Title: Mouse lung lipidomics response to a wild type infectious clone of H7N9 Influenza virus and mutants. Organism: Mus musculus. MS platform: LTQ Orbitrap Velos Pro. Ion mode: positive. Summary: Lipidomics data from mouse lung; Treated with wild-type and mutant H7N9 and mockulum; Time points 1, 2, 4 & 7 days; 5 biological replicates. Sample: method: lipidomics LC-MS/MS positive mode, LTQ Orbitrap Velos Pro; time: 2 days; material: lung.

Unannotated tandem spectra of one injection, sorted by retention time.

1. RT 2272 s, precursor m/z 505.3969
# Minor (<10%)
173.1678, 207.2029, 222.0331, 223.2347, 300.3359, 322.2188, 336.3816, 342.0891, 385.3818, 403.0128, 411.2679, 415.1006, 426.0339, 443.4202, 444.5262, 445.3218, 457.9297, 469.5435, 470.5462, 497.4315
# Moderate (10-30%)
195.0393, 281.0772, 282.7431, 487.3712, 488.5100, 489.1862
# Major (>30%)
417.0271, 460.3235

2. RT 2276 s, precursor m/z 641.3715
# Minor (<10%)
301.0413, 373.1555, 441.5073, 606.1050
# Moderate (10-30%)
195.9729, 281.0607, 281.9286, 297.1189, 298.0166, 299.1554, 339.4128, 352.3106, 355.1903, 357.1505, 445.2632, 579.0319, 579.6472, 583.8192, 596.7023, 607.3965, 623.6393
# Major (>30%)
194.9628, 283.1347, 371.2288, 593.2684, 597.3856, 624.5601, 625.4807

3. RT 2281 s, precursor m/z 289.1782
# Minor (<10%)
87.9079, 143.1832, 145.0098, 149.1688, 163.1790, 169.1609, 172.1607, 177.2285, 179.0872, 189.0899, 201.2392, 216.2011, 218.8604, 230.1747, 233.2624, 241.9156, 248.2654, 253.1811, 257.2124, 261.2602
# Moderate (10-30%)
183.1935, 229.1938, 231.2547, 243.2917, 244.1210, 247.1552, 272.1923
# Major (>30%)
271.2904

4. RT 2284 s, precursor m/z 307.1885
# Minor (<10%)
288.3571
# Moderate (10-30%)
85.1001, 99.1096, 141.0617, 289.1544
# Major (>30%)
148.9715, 166.9724

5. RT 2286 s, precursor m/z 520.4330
# Minor (<10%)
179.1436, 207.0770, 225.1552, 289.3001, 301.2313, 303.1729, 325.2227, 356.3090, 417.2045, 421.3177, 431.3677, 439.3307
# Moderate (10-30%)
155.1303, 181.0915, 281.2041, 390.2989, 430.1793, 462.5472, 476.9397, 490.8331, 492.3852, 501.6088, 504.3091, 511.4976
# Major (>30%)
447.3766, 457.3701, 475.4436, 503.4763

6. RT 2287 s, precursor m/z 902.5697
# Minor (<10%)
434.4085, 471.3817, 597.4022, 639.5764, 642.6304, 759.9111, 766.6007, 772.6028, 816.6049
# Moderate (10-30%)
457.0460, 599.3983, 623.6002, 647.2086, 717.7201, 781.5266, 791.5961, 815.5831, 817.5623, 839.8315, 842.6754, 844.6625
# Major (>30%)
287.0085, 455.3909, 456.3116, 469.4071, 470.3770, 603.5699, 884.5038

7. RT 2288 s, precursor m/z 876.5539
# Minor (<10%)
184.0720, 575.5744, 592.2370, 612.7212, 615.5916, 616.6823, 648.6442, 653.3481, 690.4714, 718.1857, 740.5831, 775.0618, 802.6016, 817.7183, 832.7478, 844.6760
# Moderate (10-30%)
577.5322, 765.5348, 771.5771, 789.5521, 816.5820, 831.0063, 842.1387, 858.7135, 859.7565
# Major (>30%)
691.6821, 791.5435, 831.7108

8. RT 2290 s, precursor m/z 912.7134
# Minor (<10%)
313.2757, 358.2927, 604.4602, 616.5591, 670.6296, 739.1639, 755.5587, 766.5597, 772.3540, 783.4133, 796.5870, 825.6218, 832.9543, 852.7748, 855.1320
# Moderate (10-30%)
341.1658, 520.9950, 573.6210, 630.0737, 652.0122, 727.7203, 792.5026, 802.5355, 831.2686, 894.5731, 895.6493
# Major (>30%)
649.6105, 652.7372

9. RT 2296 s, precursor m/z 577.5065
# Moderate (10-30%)
123.0801, 137.0640, 147.1680, 163.1897, 164.1822, 165.1642, 175.1588, 177.1635, 237.1790, 238.2040, 241.2189, 245.2380, 246.2113, 247.2646, 266.1939, 502.5828, 521.6283, 559.4750, 560.4270
# Major (>30%)
239.2843, 240.2245, 263.3082, 264.2473, 265.2330, 319.2838, 320.2789, 321.2762, 503.5637

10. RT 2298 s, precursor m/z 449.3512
# Minor (<10%)
149.0086, 150.0265, 151.0988, 168.0475
# Moderate (10-30%)
99.0792, 143.1543, 289.1549, 307.1290, 313.3362, 431.3919
# Major (>30%)
85.1125, 141.1101, 142.1057, 290.1522, 291.1672, 308.2126, 309.1710

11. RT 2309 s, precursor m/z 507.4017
# Minor (<10%)
149.1346, 156.1125, 195.0886, 225.0716, 253.0934, 283.1055, 290.2014, 304.1182, 307.2517, 308.2911, 349.3372, 410.4159, 419.0384, 434.5259, 444.2404, 445.3333, 461.4959, 472.3527, 477.4603, 490.3820, 491.2131, 498.7486
# Moderate (10-30%)
155.1415, 447.4330, 448.3614, 471.5200
# Major (>30%)
462.3694, 489.4172

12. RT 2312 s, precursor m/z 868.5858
# Minor (<10%)
339.3616, 625.3726, 651.7974, 805.5803, 808.5942, 809.5369, 823.5922, 850.6870, 851.6938
# Moderate (10-30%)
623.6542, 683.6772
# Major (>30%)
575.5835, 624.5527

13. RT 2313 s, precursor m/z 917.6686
# Minor (<10%)
899.6534
# Major (>30%)
469.3348, 470.3299, 471.3141

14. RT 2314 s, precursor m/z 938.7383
# Moderate (10-30%)
290.0092, 305.9534, 405.4003, 408.3277, 430.8983, 437.6561, 446.2000, 504.2253, 598.4849, 639.6602, 674.9963, 696.7098, 782.7626, 808.4774, 826.9048, 828.8173, 849.5413, 857.5800, 878.8293
# Major (>30%)
410.2832, 599.6063, 696.0687, 758.4020, 792.5840, 793.4261, 902.7000, 919.4564, 920.8156

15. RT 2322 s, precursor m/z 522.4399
# Minor (<10%)
191.1657, 211.0924, 285.0849, 307.2692, 321.3678, 337.3785, 435.4804, 460.3591, 461.9030, 467.7606, 479.5063, 487.4588
# Moderate (10-30%)
153.1517, 155.1279, 171.0930, 184.0970, 392.3299, 441.2865, 447.4170, 462.5079, 464.3692, 476.1657, 486.5927, 503.3884
# Major (>30%)
459.3879, 477.3952, 504.4428, 505.4858

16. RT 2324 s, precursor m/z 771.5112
# Minor (<10%)
313.2812, 343.3034, 433.3349, 459.2456, 576.5806, 597.6725, 598.6002, 600.4769, 617.5028, 753.5735
# Moderate (10-30%)
194.9411, 577.6541
# Major (>30%)
599.5323

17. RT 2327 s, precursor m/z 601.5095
# Minor (<10%)
135.0791, 145.1085, 149.0812, 161.1650, 163.0860, 177.1442, 189.1415, 202.9980, 204.1483, 239.1350, 247.2308, 263.1791, 265.2628, 270.1797, 271.3044, 289.2277, 319.3279, 369.2502, 437.4754, 509.5634, 527.6233, 545.4559, 583.5958, 584.5762
# Moderate (10-30%)
345.3236
# Major (>30%)
313.2633, 314.2614, 315.2564

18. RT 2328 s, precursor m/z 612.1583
# Minor (<10%)
151.0404, 266.9993, 282.0513, 345.9714, 346.9721, 400.9851, 401.9841, 417.0370
# Moderate (10-30%)
167.0550, 222.0832, 225.0422, 239.0933, 283.0479, 286.0086, 300.0612, 301.0567, 356.0693, 402.9788, 420.9912
# Major (>30%)
149.0443, 221.0834, 223.0634, 281.0499, 285.0084, 287.0054, 299.0607, 355.0681, 357.0659

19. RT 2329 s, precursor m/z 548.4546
# Minor (<10%)
95.0854, 96.1065, 169.0869, 188.9679, 251.1528, 268.0146, 270.2395, 300.6724, 332.3250, 348.2890, 460.9517, 461.2607
# Moderate (10-30%)
101.1151, 548.4617
# Major (>30%)
100.1118

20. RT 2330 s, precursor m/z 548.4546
# Minor (<10%)
123.0745, 239.1851, 291.2506, 305.0497, 346.3241, 363.3591, 393.2544, 413.2951, 467.3818, 474.3619, 475.3348, 488.2457, 505.2083, 513.4960
# Moderate (10-30%)
237.2350, 270.2979, 313.1235, 348.2227, 443.3861, 447.5040, 461.1712, 485.4186, 490.1249, 531.4404
# Major (>30%)
448.4227, 449.3806, 503.4262, 530.4156

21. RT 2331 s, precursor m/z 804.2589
# Minor (<10%)
149.0441, 230.7827, 239.0927, 285.0076, 299.0616, 341.0184, 343.9979, 385.2716, 402.0551, 429.0896, 447.3409, 455.3044, 463.4091, 494.6809, 575.4666, 619.5196, 623.3719, 641.6486, 777.8238
# Moderate (10-30%)
185.0763, 355.0693, 359.0262
# Major (>30%)
184.0724

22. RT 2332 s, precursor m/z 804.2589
# Minor (<10%)
184.0423, 207.0316, 223.0356, 267.0355, 281.7979, 299.0495, 386.3446, 389.0049, 418.3403, 419.3066, 430.3876, 524.3085, 631.6375, 745.5995
# Moderate (10-30%)
297.0683, 340.9814, 519.2510, 523.2666, 619.6875, 785.5809, 786.6163
# Major (>30%)
281.0356, 355.0604, 371.1005, 429.0952, 445.1163, 503.1100, 741.1405

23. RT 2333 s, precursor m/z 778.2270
# Minor (<10%)
282.1090, 283.0547, 297.0352, 299.0700, 356.2095, 372.1502, 389.1331, 430.1721, 445.2454, 446.2019, 519.1641, 521.1720, 606.5502, 760.6880
# Moderate (10-30%)
184.0143, 281.0511, 355.0937, 357.1015, 371.1331, 373.1103, 429.1084, 431.0784, 447.1277, 503.1862, 504.1461, 742.2843
# Major (>30%)
505.1434, 743.2197

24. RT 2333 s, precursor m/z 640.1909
# Minor (<10%)
105.1359, 147.0618, 194.1392, 225.0407, 229.9915, 285.0058, 296.3040, 344.3247, 366.0833, 583.2151, 604.2158
# Moderate (10-30%)
297.0818
# Major (>30%)
223.0621, 281.0496, 299.0607, 355.0684

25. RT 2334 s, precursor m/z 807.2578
# Moderate (10-30%)
282.0354, 356.1311, 357.1689, 374.1406, 429.3247, 432.2140, 503.1261, 522.2963, 665.6635, 788.7600, 789.6096
# Major (>30%)
184.0519, 281.1214, 283.0736, 371.1908, 372.1773, 373.1513, 430.1136, 431.1525, 446.2455, 447.2234, 448.1636, 504.2712, 505.1546, 506.2093, 621.7205, 744.0896, 751.4808

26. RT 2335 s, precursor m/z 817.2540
# Minor (<10%)
184.0209, 219.1823, 563.3205, 575.6747, 631.7867, 632.6768, 646.6361, 745.6268, 759.6079, 773.0465, 799.7488, 800.6849
# Moderate (10-30%)
599.6050, 633.6575, 645.5514
# Major (>30%)
600.5913, 601.5819

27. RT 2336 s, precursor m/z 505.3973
# Minor (<10%)
174.0416, 179.9492, 184.2072, 222.9220, 258.9696, 283.7459, 307.2135, 395.3712, 400.8050, 416.0524, 426.2887, 428.2859, 459.3817, 463.3960, 488.2405, 490.1674
# Moderate (10-30%)
194.9942, 282.1546, 283.1034, 342.9786, 417.1671, 418.2996, 431.1857, 486.7076, 489.1458
# Major (>30%)
281.0896, 460.3787, 487.5533

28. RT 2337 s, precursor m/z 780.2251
# Minor (<10%)
183.9420, 281.1093, 283.1599, 355.1548, 358.0539, 358.9904, 371.2518, 372.1971, 374.1038, 432.1435, 433.0846, 446.2115, 449.1479, 503.1637, 504.2042, 523.2554, 639.6196, 729.3152, 762.6519
# Moderate (10-30%)
357.0675, 373.1615, 431.1417, 447.0833, 505.0864, 506.1612, 507.1755, 744.3496
# Major (>30%)
745.1863

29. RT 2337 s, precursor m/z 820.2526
# Minor (<10%)
120.9656, 176.9913, 621.4834, 625.5169, 626.5221, 648.4991
# Moderate (10-30%)
222.0126, 647.4984
# Major (>30%)
184.0724, 195.0019

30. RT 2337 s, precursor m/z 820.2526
# Minor (<10%)
184.0768, 221.9741, 576.5433, 599.6199, 602.6396, 621.6532, 626.6077, 634.5637, 635.6884, 649.6653, 665.5776, 719.3922, 761.4423, 801.5792, 802.6110
# Moderate (10-30%)
194.9477, 575.5695, 625.6416
# Major (>30%)
647.5818, 648.5572
